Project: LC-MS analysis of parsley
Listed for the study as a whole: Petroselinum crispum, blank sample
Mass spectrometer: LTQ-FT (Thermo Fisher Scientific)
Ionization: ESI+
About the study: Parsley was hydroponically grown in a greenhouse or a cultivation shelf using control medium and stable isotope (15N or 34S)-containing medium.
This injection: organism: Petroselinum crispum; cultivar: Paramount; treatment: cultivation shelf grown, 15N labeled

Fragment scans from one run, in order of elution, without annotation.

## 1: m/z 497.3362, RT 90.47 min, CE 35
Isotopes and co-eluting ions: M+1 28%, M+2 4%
# Mass,Height
479.4658,100
184.9882,35

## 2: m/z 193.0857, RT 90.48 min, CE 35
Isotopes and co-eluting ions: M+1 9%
# Mass,Height
165.0162,100
163.0234,57
135.1044,26
107.0257,6

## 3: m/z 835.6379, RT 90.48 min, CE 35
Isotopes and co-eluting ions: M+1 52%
# Mass,Height
497.4608,100
419.4053,10

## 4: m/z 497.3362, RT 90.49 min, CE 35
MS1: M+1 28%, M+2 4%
# Mass,Height
479.4884,100
480.4600,67
185.0577,49
186.1131,5

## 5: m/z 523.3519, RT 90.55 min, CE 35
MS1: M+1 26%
# Mass,Height
185.0489,100
505.4117,67
184.2496,5

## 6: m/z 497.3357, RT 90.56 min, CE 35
# Mass,Height
479.4406,100
185.1001,30

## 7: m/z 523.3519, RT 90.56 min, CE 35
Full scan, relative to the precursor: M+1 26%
# Mass,Height
185.0141,100
505.4733,62
506.4749,26
186.0644,5

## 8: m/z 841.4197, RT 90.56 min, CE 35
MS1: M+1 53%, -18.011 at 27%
# Mass,Height
711.4374,100
679.5635,64
531.5515,35
765.5143,31
693.5071,25
710.6061,16
823.5806,9
678.6701,9
809.5920,5
779.6393,5
565.4729,4
764.8115,4
797.4566,4
489.5396,3
692.5499,3
499.3596,3
607.4789,3
669.6402,3
822.4802,3
799.6934,3
667.5701,2

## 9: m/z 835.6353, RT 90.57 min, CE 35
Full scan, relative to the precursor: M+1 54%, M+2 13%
# Mass,Height
497.4619,100
498.4283,26
419.3750,9
420.3633,3

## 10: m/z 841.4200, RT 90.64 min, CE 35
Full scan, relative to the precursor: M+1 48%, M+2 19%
# Mass,Height
711.4883,100
679.5703,69
531.4796,36
765.5114,33
693.5714,29
710.7295,15
823.6088,11
678.6309,10
779.5305,8
809.5036,6
692.6807,6
797.6340,4
489.4105,4
607.4013,4
499.5174,3
565.4665,2
311.2002,2
796.8466,2
667.4117,2

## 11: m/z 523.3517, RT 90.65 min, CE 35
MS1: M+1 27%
# Mass,Height
185.0238,100
505.4990,58
506.4554,23
186.0949,6

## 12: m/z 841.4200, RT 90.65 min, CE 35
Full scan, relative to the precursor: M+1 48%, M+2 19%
# Mass,Height
711.4653,100
679.4874,64
531.4686,29
712.4783,28
765.5323,27
693.5115,25
680.5473,21
766.5339,10
532.4930,9
823.5172,9
694.5219,8
779.5480,5
797.5602,4
809.4691,4
489.4457,4
607.4326,4
798.6356,3
780.5163,3
499.5060,3
824.4929,3
810.5902,2
311.2378,2

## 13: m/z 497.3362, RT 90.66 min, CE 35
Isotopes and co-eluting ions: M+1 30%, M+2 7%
# Mass,Height
479.4411,100
480.4805,88
185.0492,55
186.0434,7

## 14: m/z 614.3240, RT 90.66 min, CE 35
# Mass,Height
595.5256,100
596.3764,71
509.3626,25
554.3443,20
327.2930,17
597.4369,14
331.2632,13
557.6315,13
567.5207,13
439.4136,13
434.8788,13
553.3534,12
352.3904,12
514.5970,12
549.8456,11
579.1711,11
295.2002,11
576.5892,10
340.3707,10
568.2657,10
473.4131,10
381.0689,10

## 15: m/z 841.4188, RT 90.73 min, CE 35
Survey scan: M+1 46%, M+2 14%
# Mass,Height
711.4754,100
679.5803,65
531.4898,32
765.5277,31
693.5657,26
710.5457,12
823.5004,9
678.7827,8
779.6165,6
489.4704,5
809.5403,5
499.4081,4
797.6673,3
692.6165,3
607.5983,3
764.3991,3
822.4687,3
565.5483,2
311.1722,2

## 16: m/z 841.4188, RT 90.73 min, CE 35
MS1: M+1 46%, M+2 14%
# Mass,Height
711.4358,100
679.5259,55
712.5048,27
765.5218,26
531.4754,26
693.5010,25
680.6191,20
532.4795,10
766.6332,9
694.5495,9
823.5486,8
779.5432,6
809.5254,5
797.6221,4
607.3017,4
489.4576,4
798.5522,3
499.4816,3
824.6113,3
565.4278,2

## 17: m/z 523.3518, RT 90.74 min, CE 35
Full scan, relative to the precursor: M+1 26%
# Mass,Height
185.0324,100
505.4664,55
506.4799,36
186.1269,10

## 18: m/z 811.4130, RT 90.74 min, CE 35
# Mass,Height
793.5193,100
792.8093,68
498.5733,53
663.2630,46
497.5413,32
311.1728,27
717.5860,22
645.5333,18
613.5524,16
499.6589,16
501.5247,13
569.4717,11
680.6680,9
559.5195,8
681.6221,8
775.4780,8
735.4429,8
483.3882,8
415.3546,7
235.1277,7
419.7493,7
551.3824,6

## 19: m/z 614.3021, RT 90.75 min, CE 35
# Mass,Height
595.4652,100
596.4387,77
567.8292,34
565.4464,34
597.3683,31
295.2024,27
441.3725,26
453.1847,21
397.3392,21
293.3105,19
572.6088,18
459.2600,17
553.3333,17
479.7308,16
540.6245,15
549.6760,15
577.4655,14
579.2742,14
403.2822,13
569.5375,13
323.2225,12
265.0788,12

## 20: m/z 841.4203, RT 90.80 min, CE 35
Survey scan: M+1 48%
# Mass,Height
711.4379,100
679.5279,62
712.4822,41
531.4689,30
765.5031,28
693.5248,27
680.5412,25
766.6381,14
823.5178,12
694.6403,10
532.4935,8
809.5512,6
797.6108,6
779.5790,6
824.5491,5
607.4186,5
780.6529,4
489.5710,4
517.3940,3
499.4131,3
798.6624,2
393.3026,2

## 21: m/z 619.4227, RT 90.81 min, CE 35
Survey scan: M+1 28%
# Mass,Height
289.2444,100
423.4042,85
601.4973,76
411.2557,52
477.4819,24
600.4799,15
587.4617,14
463.3802,13
577.5579,12
583.5917,12
559.3490,11
545.4969,11
389.3212,10
365.2751,10
573.7106,10
503.6078,9
467.5063,8
433.2311,8
403.2748,8
351.2448,7
419.4183,7
325.1979,7

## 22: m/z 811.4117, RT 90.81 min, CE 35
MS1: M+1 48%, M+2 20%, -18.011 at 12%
# Mass,Height
793.5053,100
498.4229,35
310.9678,25
663.3494,21
497.4946,20
792.5699,19
645.4411,13
717.4821,10
681.2391,10
735.5508,10
515.6187,9
499.6650,8
559.3371,7
647.4442,7
765.6431,7
774.6779,6
679.9273,6
501.5611,5
421.3965,5
671.6586,5
796.5497,5
627.4320,5

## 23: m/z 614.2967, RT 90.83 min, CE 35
# Mass,Height
596.5547,100
595.4866,74
567.8209,64
553.6275,58
597.5320,44
569.4500,44
554.5982,35
483.4552,31
471.3830,30
509.6223,29
580.7495,26
263.2015,26
555.6426,25
470.4644,22
573.4915,22
539.9332,22
586.5790,21
283.2170,20
311.1449,20
461.3256,20
295.3110,20
231.2043,19

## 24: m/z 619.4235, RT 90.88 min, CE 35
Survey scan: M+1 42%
# Mass,Height
289.2288,100
423.3732,99
601.4343,74
463.4775,18
421.4869,16
583.3528,14
411.2532,12
559.5944,12
587.4799,11
577.6490,11
545.5999,11
573.3358,9
351.3166,8
395.4006,8
481.5303,7
541.6153,7
575.5394,7
377.3983,6
467.4816,6
297.3487,6
403.3022,6
555.5526,6

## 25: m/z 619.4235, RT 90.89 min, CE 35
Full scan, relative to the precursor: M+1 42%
# Mass,Height
289.2385,100
423.4538,79
601.5288,57
424.4738,26
602.5912,22
463.4433,20
290.2708,18
421.4390,15
411.3757,11
577.6716,11
545.3917,9
389.4547,9
583.5005,9
587.5903,9
395.4117,8
575.5767,7
351.2723,7
573.5711,6
455.3333,6
541.5812,6
377.3422,6
576.9391,6

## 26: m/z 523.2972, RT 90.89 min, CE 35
# Mass,Height
185.0474,100
505.3979,78

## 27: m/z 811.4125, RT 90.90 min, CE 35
# Mass,Height
793.4849,100
498.4307,25
663.3205,17
792.4927,15
497.4812,14
519.4857,11
563.2156,11
559.4495,10
647.6070,10
311.1664,10
765.6740,10
293.0491,9
717.4325,9
613.4019,8
775.6535,8
716.6322,6
541.6058,6
645.5629,6
767.5888,6
273.2237,5
777.4012,5
513.5101,5

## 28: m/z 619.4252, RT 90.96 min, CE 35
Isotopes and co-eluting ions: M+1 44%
# Mass,Height
289.2395,100
423.4055,89
601.4321,56
421.4695,17
463.5370,16
587.6398,12
389.4427,11
577.5350,10
583.5430,10
573.3349,9
575.5853,8
213.0148,8
545.6094,7
461.3857,7
325.3148,6
403.2753,6
467.5497,6
489.4132,6
501.3881,5
449.4378,5
541.5874,5
347.3187,5

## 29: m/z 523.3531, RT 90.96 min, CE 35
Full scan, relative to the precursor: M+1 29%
# Mass,Height
185.0322,100
505.4265,76
184.1580,3
393.3384,3

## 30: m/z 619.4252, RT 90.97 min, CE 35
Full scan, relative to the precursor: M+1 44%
# Mass,Height
289.2604,100
423.4477,91
601.5648,43
424.4274,24
602.5775,21
421.4122,20
463.4312,17
290.2905,14
577.5609,13
389.4009,10
583.5101,9
575.5057,9
587.5682,9
545.5229,9
541.4798,8
467.4915,7
325.3513,7
363.2239,7
449.4106,7
395.3984,7
212.9139,6
481.4286,6

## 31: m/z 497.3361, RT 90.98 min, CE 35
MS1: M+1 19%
# Mass,Height
479.5180,100
185.0539,32

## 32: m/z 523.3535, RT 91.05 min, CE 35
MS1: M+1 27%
# Mass,Height
185.0794,100
505.4056,78
337.3873,5
393.3226,3

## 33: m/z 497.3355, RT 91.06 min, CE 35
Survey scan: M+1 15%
# Mass,Height
479.4739,100
185.0013,30
478.5839,6

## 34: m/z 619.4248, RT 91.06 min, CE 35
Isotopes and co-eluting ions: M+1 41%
# Mass,Height
289.2354,100
423.3605,82
601.5269,50
424.3903,25
602.8371,19
290.2593,17
463.5095,17
421.4731,14
587.5512,11
583.6132,11
395.4606,11
575.6307,11
577.6345,9
541.4711,8
467.5591,7
545.5875,7
559.3785,7
481.4648,7
325.3874,6
461.3870,6
573.5515,6
431.4101,6

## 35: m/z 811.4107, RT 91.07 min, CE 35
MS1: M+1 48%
# Mass,Height
793.4294,100
794.4848,44
403.3521,24
289.1323,18
519.5016,18
563.5405,15
275.2195,14
559.3991,12
717.5027,11
373.0140,11
433.3216,10
317.2901,10
487.2971,9
775.5558,9
421.2703,9
581.1509,9
735.4963,9
520.4661,8
564.4645,8
518.8336,8
455.4612,8
311.1769,7

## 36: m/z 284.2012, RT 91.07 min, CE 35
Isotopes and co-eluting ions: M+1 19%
# Mass,Height
256.2085,100
157.0606,37
266.2665,32
248.2432,17
155.9615,11
186.1270,11
184.0715,10
130.1307,9
185.0603,8
200.0965,7
172.1068,5
199.1283,4
242.1988,4
158.1304,4
168.0801,4
182.1817,3
198.1720,3
254.2146,3
171.0517,3
170.1322,3
249.3151,3
160.0819,2

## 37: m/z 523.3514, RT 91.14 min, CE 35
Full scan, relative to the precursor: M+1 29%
# Mass,Height
185.0043,100
505.3891,87
463.4644,4
419.4682,2

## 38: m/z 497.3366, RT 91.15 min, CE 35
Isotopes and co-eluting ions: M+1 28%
# Mass,Height
479.4648,100
185.0217,31
478.8423,8

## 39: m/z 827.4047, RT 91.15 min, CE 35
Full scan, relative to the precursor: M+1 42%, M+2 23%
# Mass,Height
809.5131,100
271.1295,70
647.3394,44
751.6265,40
575.3928,35
808.4922,28
733.3884,26
445.3995,23
593.4503,23
463.5209,23
705.5797,23
679.5084,21
799.5155,19
781.6383,18
557.5145,18
629.4880,17
611.5202,15
529.4004,14
771.5474,14
517.5151,14
499.4952,14
697.5674,12

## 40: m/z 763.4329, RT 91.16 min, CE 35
# Mass,Height
411.3681,100
410.7119,14
745.5743,7
393.3428,5
744.9349,4

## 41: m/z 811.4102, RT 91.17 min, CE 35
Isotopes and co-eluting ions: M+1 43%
# Mass,Height
793.4996,100
794.5207,33
563.2029,28
519.3342,20
403.3493,15
289.2670,14
421.2960,13
275.2306,11
317.3330,9
717.5477,9
581.1729,9
503.5596,9
520.3718,9
564.3687,8
613.3235,8
735.7471,8
433.4468,8
373.1062,8
647.5091,7
459.3323,7
559.5960,7
487.3608,7

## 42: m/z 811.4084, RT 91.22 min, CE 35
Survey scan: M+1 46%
# Mass,Height
793.4963,100
717.4944,22
792.4712,19
563.3691,13
403.2771,12
498.5507,10
289.1605,9
519.4430,9
663.4876,9
775.7051,9
329.3038,8
581.3553,8
503.2602,8
559.6381,8
645.3725,8
631.4333,8
735.7039,7
421.3253,7
275.1764,7
497.4729,7
277.1167,6
373.2037,6

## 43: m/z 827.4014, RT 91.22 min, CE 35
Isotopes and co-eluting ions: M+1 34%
# Mass,Height
809.6681,100
647.4102,73
271.1770,45
575.4686,43
463.4485,41
629.4957,39
593.3393,39
557.4858,39
751.5109,37
808.5536,30
679.6874,30
517.5063,28
547.6388,26
733.3311,26
445.4827,25
799.5918,24
791.5766,23
433.1793,21
705.2780,21
781.8169,20
675.5437,20
611.5958,19

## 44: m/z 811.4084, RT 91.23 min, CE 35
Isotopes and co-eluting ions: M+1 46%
# Mass,Height
793.4865,100
794.5443,46
717.5471,16
663.4737,15
403.2640,10
563.1627,10
775.6716,9
541.4424,8
329.3139,8
645.4249,8
735.1697,8
289.3144,8
421.4790,8
519.0038,7
515.6600,7
749.6350,6
581.3012,6
499.5223,5
459.3224,5
277.1094,5
433.3503,5
765.4521,4

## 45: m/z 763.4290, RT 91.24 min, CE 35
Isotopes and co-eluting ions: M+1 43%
# Mass,Height
411.3745,100
745.6288,12
410.3651,6
393.2612,5
744.5903,4
521.5173,3
585.4592,3
727.6693,2
584.4857,2
717.6784,2
719.2776,2

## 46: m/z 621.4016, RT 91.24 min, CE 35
# Mass,Height
603.5148,100
602.7004,78
425.4308,74
411.3640,71
427.3776,71
424.4100,44
289.3612,30
589.5868,22
290.3308,19
584.6236,14
572.0090,14
423.3926,12
588.5174,12
520.3648,12
559.5009,11
481.5433,11
490.4669,11
426.4553,10
563.5128,10
449.4823,10
463.4754,9
577.5497,9

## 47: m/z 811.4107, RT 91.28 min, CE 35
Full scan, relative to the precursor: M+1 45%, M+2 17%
# Mass,Height
793.6081,100
792.8778,67
663.5552,19
717.6527,19
735.5364,12
329.2468,11
645.5707,8
517.4156,8
483.4553,7
681.2347,7
277.0601,7
775.0913,7
563.4529,6
559.5244,6
501.4710,6
403.2332,6
519.3583,5
515.5123,5
415.4731,5
716.9252,5
775.8089,5
541.4651,5

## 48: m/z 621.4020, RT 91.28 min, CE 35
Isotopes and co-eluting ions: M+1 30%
# Mass,Height
603.5582,100
602.7857,90
427.4009,62
425.4752,43
411.3033,41
290.3042,14
423.2866,14
589.5312,14
447.5209,11
289.2596,11
407.4783,10
426.6921,9
585.6105,9
349.4273,9
578.7175,8
308.2272,8
561.7980,7
588.4243,7
379.4079,7
417.2737,7
450.6677,6
405.3167,6

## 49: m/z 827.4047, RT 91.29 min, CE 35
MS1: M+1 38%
# Mass,Height
647.4377,100
809.7130,97
575.4953,95
751.5496,90
271.2003,75
705.3915,75
517.5004,70
463.3614,69
733.5292,63
445.5189,51
499.3970,40
629.4406,40
808.3046,39
809.1010,35
529.5674,33
679.4153,31
781.4608,31
611.5614,30
569.4263,29
799.5123,28
675.3569,28
547.5632,28

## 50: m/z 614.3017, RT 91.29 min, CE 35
# Mass,Height
595.4459,100
596.4671,87
567.7476,50
586.6402,47
571.5145,36
578.1973,28
569.4941,27
555.2576,22
267.3138,19
541.1786,19
556.6304,18
525.4175,18
545.4420,16
597.4119,16
551.6676,16
483.4136,15
441.5144,15
487.3237,14
568.6495,14
411.2339,14
554.2700,13
565.3196,13

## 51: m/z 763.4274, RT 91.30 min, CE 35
# Mass,Height
411.3213,100
745.5071,12
393.4008,7
744.5771,5
727.6351,5
521.4517,5
719.6645,5
585.4896,4
584.5254,3
703.0887,3
689.6102,3
675.7482,2
635.4803,2
591.2729,2

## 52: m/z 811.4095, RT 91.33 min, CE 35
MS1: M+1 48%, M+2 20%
# Mass,Height
793.5512,100
792.5870,19
717.5075,16
663.6032,11
329.2815,9
515.4861,9
662.9413,9
735.5218,8
541.4507,7
645.5726,6
775.4589,6
647.5657,5
459.2623,5
681.4437,5
277.1189,4
749.6857,4
517.3842,4
716.8517,4
501.5566,4
498.5162,4
559.4252,4
523.3923,4

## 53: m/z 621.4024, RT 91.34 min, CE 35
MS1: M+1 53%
# Mass,Height
603.4284,100
427.4000,73
411.4296,36
425.3973,35
602.5831,30
424.7066,14
561.4890,10
589.5248,10
585.5245,10
575.3611,9
559.2775,8
393.3701,7
447.4921,7
423.8546,6
533.2524,6
584.7679,6
563.5300,6
433.3380,6
426.2582,6
464.5087,5
518.4651,5
571.5906,5

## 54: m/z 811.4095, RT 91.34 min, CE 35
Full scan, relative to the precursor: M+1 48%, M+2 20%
# Mass,Height
794.4506,100
795.5596,28
718.5148,10
664.4208,9
736.5537,7
277.1235,5
719.5464,5
329.2067,5
330.2912,4
646.4521,4
776.5122,4
542.5482,4
560.2957,3
663.8063,3
750.4913,3
647.4903,3
665.4957,3
460.3998,3
515.3723,3
311.3230,3
516.5057,3
518.3264,3

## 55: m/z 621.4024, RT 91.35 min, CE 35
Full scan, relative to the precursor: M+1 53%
# Mass,Height
603.5616,100
427.4532,92
604.5093,71
425.3536,60
411.3148,54
602.9069,29
428.4409,27
589.5986,25
590.5120,16
447.4793,16
423.3689,14
413.2917,10
586.5371,9
547.5300,9
412.3454,8
562.5955,8
575.6373,8
585.5217,7
539.6779,7
591.4726,7
467.2194,7
560.6079,7

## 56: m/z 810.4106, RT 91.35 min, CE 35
# Mass,Height
792.5955,100
497.4706,58
791.8177,52
498.6741,22
716.5547,17
717.5370,9
734.5452,9
777.7391,8
679.7064,8
662.5152,8
748.7775,7
301.2614,7
647.4955,7
644.4936,7
541.5742,6
643.5401,6
515.4136,6
763.6962,6
683.3729,6
276.2367,6
773.5740,6
329.3356,5

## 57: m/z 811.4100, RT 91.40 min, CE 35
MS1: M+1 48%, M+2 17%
# Mass,Height
794.4817,100
795.6024,14
718.5306,12
664.5425,10
663.8475,7
736.4156,6
682.2591,5
646.3936,5
330.2066,4
648.4843,4
719.5700,3
329.4067,3
542.5258,3
776.4342,3
750.3272,3
518.4966,3
277.1964,3
665.4293,3
516.4813,3
524.3848,2
484.4561,2
311.1953,2

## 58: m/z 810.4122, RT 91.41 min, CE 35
# Mass,Height
792.5430,100
497.4890,36
791.5143,33
329.3079,15
716.4855,10
717.4819,9
419.4174,8
515.2782,8
644.2268,8
498.5555,6
646.5508,6
629.5793,6
603.6138,6
733.7456,6
688.5681,5
773.5110,5
663.3074,5
480.5801,5
661.4508,5
680.3097,5
662.3825,4
276.0559,4

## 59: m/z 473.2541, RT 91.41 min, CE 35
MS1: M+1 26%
# Mass,Height
381.3955,100
455.4160,96
340.2766,86
245.1131,86
315.3673,75
311.3340,73
314.2769,69
339.2334,65
193.2107,65
269.3165,62
273.1426,58
286.2103,51
287.1767,51
297.3643,50
367.3309,49
191.1486,49
377.3611,49
185.1250,48
217.1286,46
175.1014,45
247.1536,45
321.3829,44

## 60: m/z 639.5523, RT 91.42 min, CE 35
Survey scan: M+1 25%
# Mass,Height
621.5303,100
389.2877,47
406.8228,39
620.4235,17
593.1927,17
428.3715,16
369.2977,16
603.3450,16
579.1918,14
371.2845,13
387.2636,13
611.6642,12
427.5023,11
405.0279,9
622.5297,8
565.5001,7
435.4074,7
577.2097,7
451.5176,7
463.4196,6
204.9244,6
411.4049,6

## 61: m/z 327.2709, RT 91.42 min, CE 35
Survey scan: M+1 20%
# Mass,Height
309.2629,100
213.1793,8
249.2856,8
250.2570,8
143.1089,7
111.0740,7
291.3411,7
226.9948,6
129.0006,6
281.2458,6
155.0028,5
214.1051,5
299.3174,5
268.2280,5
131.0730,4
228.1566,4
292.3290,4
171.0834,4
199.2020,4
145.0183,3
157.0736,3
140.9955,3

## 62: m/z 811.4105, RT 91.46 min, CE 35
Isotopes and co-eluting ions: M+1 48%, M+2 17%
# Mass,Height
794.4827,100
718.5969,13
795.5389,13
664.5179,10
736.4341,6
329.2193,6
646.4750,5
682.0294,5
663.6460,4
648.5284,4
717.9755,4
776.4235,3
516.4404,3
330.2864,3
518.3546,3
277.2484,3
542.5305,3
719.6082,3
484.5809,3

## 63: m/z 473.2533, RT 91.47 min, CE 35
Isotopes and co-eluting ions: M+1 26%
# Mass,Height
296.2936,100
339.2479,90
455.2416,88
381.3969,85
193.1849,80
315.3329,76
314.2830,73
297.2430,70
340.2885,70
273.1502,66
286.3020,63
245.2264,61
353.2612,58
217.0855,57
311.2662,56
395.2852,53
269.2151,52
377.3014,52
367.3729,50
227.0497,50
287.2705,49
368.3451,49
